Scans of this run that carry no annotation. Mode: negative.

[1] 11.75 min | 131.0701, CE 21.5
113.9250:100 99.9245:57 87.0439:55 131.0699:38 85.0644:9 59.0123:7 75.9544:7

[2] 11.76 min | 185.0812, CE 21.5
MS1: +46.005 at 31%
156.8936:100 141.0910:80 140.8988:69 185.0811:67 125.0961:25 123.0806:15 53.0219:9

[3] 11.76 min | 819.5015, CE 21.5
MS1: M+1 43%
819.5021:100 759.5369:9 277.2183:6 91.0582:6 272.2310:5 241.0111:5 695.3203:5 539.3540:4 458.3719:4 279.2313:4

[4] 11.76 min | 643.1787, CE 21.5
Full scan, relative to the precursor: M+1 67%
158.9746:100 115.9194:54 71.0285:37 100.9323:25 99.9881:8 558.3246:7 297.8849:7 580.9124:7 508.5220:7 83.0728:6

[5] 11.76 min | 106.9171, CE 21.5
106.9171:100 89.9246:42 103.8850:20 91.1152:20

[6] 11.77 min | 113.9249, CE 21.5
113.9249:100 68.9943:43 69.9976:40 97.9300:12

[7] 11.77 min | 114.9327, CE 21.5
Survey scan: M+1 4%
114.9327:100 99.9244:72 68.9943:19 97.9298:13

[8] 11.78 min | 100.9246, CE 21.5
100.9322:100 99.9244:34 100.9246:33 101.0232:1 100.8968:1 100.9653:1

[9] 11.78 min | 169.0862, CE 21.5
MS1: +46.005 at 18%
125.0959:100 169.0862:40 71.0487:12 125.0594:9 83.0486:5 97.0642:5 55.0174:5 108.0863:4

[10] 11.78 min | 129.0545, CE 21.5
85.0280:100 99.9243:97 129.0544:85 101.0230:41

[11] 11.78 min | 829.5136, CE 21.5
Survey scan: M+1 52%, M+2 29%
829.5153:100 68.9785:42 68.9828:17 112.9843:6 445.0835:2 266.1790:2

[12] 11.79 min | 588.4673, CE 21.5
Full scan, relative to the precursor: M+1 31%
588.4662:100 268.9580:4 376.3316:4 362.6913:4 323.8284:4 378.2821:4 69.0011:4

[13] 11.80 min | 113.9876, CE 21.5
68.9942:100 69.9977:84 97.9300:28 113.9880:14

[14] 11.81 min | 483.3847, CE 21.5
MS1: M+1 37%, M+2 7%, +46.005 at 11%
483.3842:100 53.7104:6 158.9738:4 97.2665:4 219.2274:2 62.2796:1

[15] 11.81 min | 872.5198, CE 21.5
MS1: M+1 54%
158.9745:100 115.9194:36 100.9322:15 113.9255:2 681.4503:2 99.9244:2 156.9810:2 257.2426:1

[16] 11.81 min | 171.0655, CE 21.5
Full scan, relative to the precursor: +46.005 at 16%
68.9665:100 127.0752:43 171.0652:22 68.9623:21 111.0803:5 59.0124:5 53.0158:4

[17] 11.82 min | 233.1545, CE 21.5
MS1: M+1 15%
233.1541:100 83.0486:2 188.9420:2 187.9000:1 176.9397:1 127.0382:1 102.8683:1

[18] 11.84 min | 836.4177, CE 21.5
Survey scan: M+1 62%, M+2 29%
836.4182:100 776.3707:40 818.4066:25 141.9589:10 277.2166:9 279.2345:7 538.1710:6 485.3325:5 78.9574:5 305.3256:5

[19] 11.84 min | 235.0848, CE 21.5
145.0162:100 90.9321:67 128.9842:43 102.9321:41 106.9271:40 146.9590:32 178.0408:30

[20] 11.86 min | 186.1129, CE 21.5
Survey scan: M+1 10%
186.1128:100 125.0960:69 158.8919:17 142.8967:8 169.0852:5 140.0105:4 112.0254:3

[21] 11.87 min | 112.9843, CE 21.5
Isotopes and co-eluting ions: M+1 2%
68.9943:100 112.9843:10 59.0488:1

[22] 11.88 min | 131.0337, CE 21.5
113.9250:100 87.0437:47 99.9242:32 131.0342:20 85.0644:15 59.0124:9 98.9381:7

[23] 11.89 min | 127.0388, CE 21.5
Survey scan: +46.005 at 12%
83.0485:100 97.2643:94 97.2701:71 127.0385:43 91.4585:41

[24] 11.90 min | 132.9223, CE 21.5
115.9194:100 132.9222:19 100.9322:8 116.9197:4

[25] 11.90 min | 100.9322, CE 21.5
100.9322:100 99.9244:31 100.9247:27 101.0230:1

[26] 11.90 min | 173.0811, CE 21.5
173.0810:100 111.0802:59 99.9243:17 116.9272:16 115.9192:13 59.0122:11 100.9321:7 129.0913:6 53.0243:4 81.1100:3

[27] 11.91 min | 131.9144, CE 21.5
115.9194:100 100.9322:5 99.9244:5 116.9273:1

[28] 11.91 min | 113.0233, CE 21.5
68.9943:100 59.0487:1

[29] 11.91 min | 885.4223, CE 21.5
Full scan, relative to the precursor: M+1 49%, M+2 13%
793.4108:100 577.1849:98 579.2034:71 270.9661:40 535.2119:39 214.0480:33 533.1961:30 196.0374:21 288.9786:21 398.7043:20

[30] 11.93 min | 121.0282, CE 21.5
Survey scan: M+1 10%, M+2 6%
121.0282:100 94.0283:3 109.0657:2 103.9814:2

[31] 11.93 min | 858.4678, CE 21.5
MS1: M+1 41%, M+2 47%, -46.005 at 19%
144.9223:100 115.9194:72 100.9322:31 144.9586:12 840.4167:2 789.2684:2 483.9792:2 189.8733:2 458.9152:1 315.0115:1

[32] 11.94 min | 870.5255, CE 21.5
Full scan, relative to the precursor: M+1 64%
156.9800:100 113.9249:46 98.9377:19 70.0414:13 158.9746:2 727.1511:2 70.0374:2 468.9386:2 313.0486:1 174.8117:1

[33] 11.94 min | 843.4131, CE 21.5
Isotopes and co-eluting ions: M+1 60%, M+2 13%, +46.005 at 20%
843.4129:100 825.3992:19 752.3755:7 236.9263:6 158.9747:5 747.4876:4 244.1227:3 289.1951:3 281.3141:3 59.0386:3

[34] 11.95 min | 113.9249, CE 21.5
113.9249:100 68.9943:22 69.9976:19 97.9299:13 77.9335:1 79.9888:1

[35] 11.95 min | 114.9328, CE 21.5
114.9328:100 99.9244:75 97.9299:10 68.9942:8 101.9135:1 71.0127:1 71.0485:1 65.0562:1

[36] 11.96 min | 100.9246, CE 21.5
100.9247:100 83.9294:2

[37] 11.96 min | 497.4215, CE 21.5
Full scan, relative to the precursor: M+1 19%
70.9911:100 188.8890:22 349.7375:20 102.0340:18

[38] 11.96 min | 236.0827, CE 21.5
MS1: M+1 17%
178.0398:100 176.0242:81 174.0090:26 91.9298:25 236.0836:21 103.9189:20 121.1222:9 117.9301:8

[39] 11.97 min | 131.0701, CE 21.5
113.9250:100 99.9246:31 87.0437:25 131.0701:17 85.0644:10 98.9376:7 81.9073:4 75.9828:4

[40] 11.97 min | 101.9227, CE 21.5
99.9244:100 101.9228:76

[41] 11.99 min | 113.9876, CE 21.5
68.9943:100 69.9976:90 97.9299:55 113.9877:14 67.8790:4

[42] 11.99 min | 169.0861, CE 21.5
125.0958:100 169.0862:37 125.0597:11 97.0644:4 71.0487:4

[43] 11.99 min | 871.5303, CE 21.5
156.9801:100 158.9746:89 113.9250:44 115.9194:34 871.5396:19 98.9377:18 100.9322:16 157.9836:6 159.8935:2 141.0237:2

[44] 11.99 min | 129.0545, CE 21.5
99.9244:100 85.0279:64 129.0547:52 101.0234:27 58.0548:20

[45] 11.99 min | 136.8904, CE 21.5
136.8906:100 93.0331:22 134.0254:3 56.0571:3

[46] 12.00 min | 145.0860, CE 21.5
115.9194:100 100.9322:56 116.9195:11 99.9247:5 101.9324:5 101.0594:4 83.0488:4 116.9275:3 145.0857:3 99.0800:2

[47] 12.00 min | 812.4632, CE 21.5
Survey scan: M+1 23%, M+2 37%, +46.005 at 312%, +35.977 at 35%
752.5234:100 776.4387:58 812.4615:47 275.2016:40 98.9477:39 277.2170:29 267.2327:16 269.2495:15 279.2335:12 116.9274:7

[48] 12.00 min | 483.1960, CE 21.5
158.9745:100 115.9197:47 100.9321:27 271.8516:10 265.1646:9

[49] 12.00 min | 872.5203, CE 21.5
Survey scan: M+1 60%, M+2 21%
158.9745:100 115.9194:40 100.9322:19

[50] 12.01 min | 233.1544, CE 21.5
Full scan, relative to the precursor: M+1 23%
233.1541:100 83.0488:2 229.9066:1 159.0653:1 103.1349:1 145.1012:1 114.0552:1 97.0642:1

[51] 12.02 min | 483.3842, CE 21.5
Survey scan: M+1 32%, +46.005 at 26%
483.3839:100 158.9744:31 115.9195:12 100.9320:7 316.0062:3 273.7782:2 98.0196:2 99.9665:2 115.0728:2

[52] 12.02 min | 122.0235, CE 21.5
122.0234:100 94.0284:39 61.0260:7

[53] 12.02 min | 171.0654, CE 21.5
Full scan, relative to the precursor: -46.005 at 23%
127.0752:100 171.0657:75 117.0650:14

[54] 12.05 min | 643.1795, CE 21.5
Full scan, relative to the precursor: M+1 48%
158.9744:100 115.9193:46 100.9323:26 363.1932:18 227.2009:14 152.9949:11 78.9573:9 279.2347:8 415.2245:6 381.2076:6

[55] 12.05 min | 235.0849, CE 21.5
145.0155:100 146.9588:60 90.9322:49 173.0110:36 106.9271:34 89.9239:22 128.9847:21 102.9329:21 184.1948:19 103.9188:19

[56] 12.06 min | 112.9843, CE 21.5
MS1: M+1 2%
68.9943:100 112.9843:10 59.0488:1

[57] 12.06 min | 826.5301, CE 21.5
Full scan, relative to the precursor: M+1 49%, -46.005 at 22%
112.9842:100 68.9943:12

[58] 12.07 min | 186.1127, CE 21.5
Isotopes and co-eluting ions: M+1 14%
186.1127:100 125.0959:68 158.8918:18 142.8968:9 99.9240:5 62.0362:3

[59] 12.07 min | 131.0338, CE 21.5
113.9250:100 87.0438:31 99.9244:28 131.0336:19 85.0642:10 98.9375:7 113.0227:6 64.0154:5

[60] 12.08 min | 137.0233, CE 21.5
137.0233:100 93.0331:77 51.9920:12 90.0495:12 108.0201:11

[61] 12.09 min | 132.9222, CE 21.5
115.9194:100 132.9221:17 100.9321:8 116.9195:5

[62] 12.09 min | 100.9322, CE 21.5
100.9322:100 99.9244:28 100.9247:23

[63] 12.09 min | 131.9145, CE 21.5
115.9194:100 99.9244:6 100.9323:5

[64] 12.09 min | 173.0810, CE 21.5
173.0809:100 111.0803:58 116.9272:11 115.9192:10 129.0907:9 99.9242:9 59.0123:7 100.9323:5 115.0613:4 155.0702:4

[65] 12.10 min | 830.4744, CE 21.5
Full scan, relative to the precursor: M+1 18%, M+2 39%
116.9272:100 70.9025:8 112.9842:5 319.7719:2 360.6685:2

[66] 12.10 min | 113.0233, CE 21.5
68.9943:100

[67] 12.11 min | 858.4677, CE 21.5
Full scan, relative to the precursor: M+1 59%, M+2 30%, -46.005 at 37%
144.9223:100 115.9193:76 100.9321:28 144.9586:13 116.9273:2 219.2223:2 99.9243:2 132.9226:1 288.1913:1 488.7814:1

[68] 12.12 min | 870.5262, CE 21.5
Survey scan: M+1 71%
156.9800:100 113.9249:39 98.9377:14 158.9742:2 115.9190:1

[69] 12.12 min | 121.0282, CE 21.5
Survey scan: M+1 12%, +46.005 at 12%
121.0283:100 94.0284:4 97.1287:2 65.9297:2

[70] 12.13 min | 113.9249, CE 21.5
113.9249:100 68.9943:19 69.9976:16 97.9299:11 79.0401:1

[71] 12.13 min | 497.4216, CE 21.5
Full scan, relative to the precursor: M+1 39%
370.0802:100 219.2590:97 294.8240:90 91.9562:84 159.8007:81 152.9194:75 85.9960:75 85.8627:70 92.0345:69

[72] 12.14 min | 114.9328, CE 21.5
114.9328:100 99.9244:79 97.9299:12 68.9942:9 71.0487:2 112.0043:1 111.0899:1

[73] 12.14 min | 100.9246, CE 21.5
100.9322:100 99.9243:31 100.9246:28 100.9660:1 100.9022:1 101.0225:1 100.8955:1

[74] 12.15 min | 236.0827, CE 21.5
178.0403:100 176.0242:65 71.0261:28 91.9296:22 236.0829:19 174.0085:17 103.9185:15 146.9376:12 71.0219:10 68.9514:9

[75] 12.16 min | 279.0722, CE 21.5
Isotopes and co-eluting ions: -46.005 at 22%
129.0179:100 99.0073:44 173.0085:34 113.0649:25 165.2019:25 105.8897:24

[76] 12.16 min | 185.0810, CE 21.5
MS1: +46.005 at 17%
141.0911:100 185.0814:80 156.8936:73 140.8985:54 125.0957:24 154.8641:9 68.0229:8

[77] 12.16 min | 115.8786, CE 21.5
99.9244:100 70.4779:11 97.9301:5

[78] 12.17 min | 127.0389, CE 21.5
83.0485:100 71.1638:86 71.1686:65 71.1719:55 127.0387:35 62.5239:29

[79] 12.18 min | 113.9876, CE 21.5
68.9942:100 69.9976:82 97.9299:54 113.9874:16 57.0332:4 65.0157:3 51.8982:3 95.0435:3 92.0261:3

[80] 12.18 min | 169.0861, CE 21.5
125.0958:100 169.0862:46 125.0598:11 71.0487:8 109.0163:4 127.9487:4 140.0642:4

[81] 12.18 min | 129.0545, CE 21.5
99.9244:100 85.0280:61 129.0545:44 101.0228:23 54.9560:15

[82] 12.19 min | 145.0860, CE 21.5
115.9194:100 100.9322:62 116.9196:11 101.9324:8 99.9242:4 83.0488:3 116.9275:3 101.0592:3 145.0860:2 99.0802:2

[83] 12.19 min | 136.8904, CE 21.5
136.8905:100 93.0330:15

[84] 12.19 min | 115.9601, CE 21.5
99.9244:100

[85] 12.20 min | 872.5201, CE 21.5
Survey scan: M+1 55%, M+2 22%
158.9745:100 115.9194:42 100.9322:17 116.9271:1

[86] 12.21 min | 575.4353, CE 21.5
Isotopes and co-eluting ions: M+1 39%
575.4354:100 241.2170:40 333.2106:8 63.9388:6 471.3828:2 284.7465:1 241.2419:1 546.1802:1 214.0092:1 386.3361:1

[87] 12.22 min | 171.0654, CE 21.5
127.0751:100 171.0651:59 154.9143:11

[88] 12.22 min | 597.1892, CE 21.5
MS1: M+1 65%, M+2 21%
158.9745:100 115.9195:41 112.9845:18 100.9320:17 186.9324:3 105.0247:3 471.6744:3 148.9039:3 85.0424:3

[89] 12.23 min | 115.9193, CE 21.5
115.9194:100 99.9243:10 70.5367:2

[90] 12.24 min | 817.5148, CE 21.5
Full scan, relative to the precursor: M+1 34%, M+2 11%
817.5145:100 506.7743:1 609.1100:1 271.2541:1 255.2741:1 147.8243:1

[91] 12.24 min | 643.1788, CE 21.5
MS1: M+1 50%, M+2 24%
158.9745:100 115.9193:50 100.9320:17 363.1950:11 152.9944:11 227.2020:8 255.2324:6 391.2251:5 451.3783:5 381.2061:4

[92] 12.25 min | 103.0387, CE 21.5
57.0331:100 100.9245:56 103.0387:39 99.9247:23 59.0489:21

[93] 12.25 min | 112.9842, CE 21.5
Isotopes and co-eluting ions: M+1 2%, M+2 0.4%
68.9942:100 112.9842:9 70.4062:2 59.0487:1

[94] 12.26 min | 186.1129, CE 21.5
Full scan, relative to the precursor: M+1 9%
186.1127:100 125.0959:63 69.9953:20 158.8919:16 142.8970:10 69.9910:9 105.8939:3

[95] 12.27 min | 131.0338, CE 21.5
113.9250:100 99.9243:34 87.0437:22 131.0338:12 85.0644:9 98.9370:4 109.0757:3

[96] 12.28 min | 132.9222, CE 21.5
115.9194:100 132.9222:19 100.9322:9 116.9198:4

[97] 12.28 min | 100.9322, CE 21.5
100.9322:100 100.9247:27 99.9244:25 100.9664:1

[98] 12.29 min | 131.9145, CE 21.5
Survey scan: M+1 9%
115.9194:100 100.9320:6 99.9242:5 100.9257:1

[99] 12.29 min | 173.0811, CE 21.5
173.0809:100 111.0802:54 116.9268:21 99.9244:16 115.9195:14 129.9349:7 129.0906:6 129.8782:5 59.0124:5 100.9321:5

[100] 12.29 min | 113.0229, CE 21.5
68.9943:100 59.0488:1

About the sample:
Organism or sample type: Solanum lycopersicum
Mass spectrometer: Thermo Q Exactive Plus Orbitrap
Method: C30 reversed phase, negative mode
Material: roots
Treatment: hypoxia (48 h waterlogging)
Strain: Moneymaker
Extract: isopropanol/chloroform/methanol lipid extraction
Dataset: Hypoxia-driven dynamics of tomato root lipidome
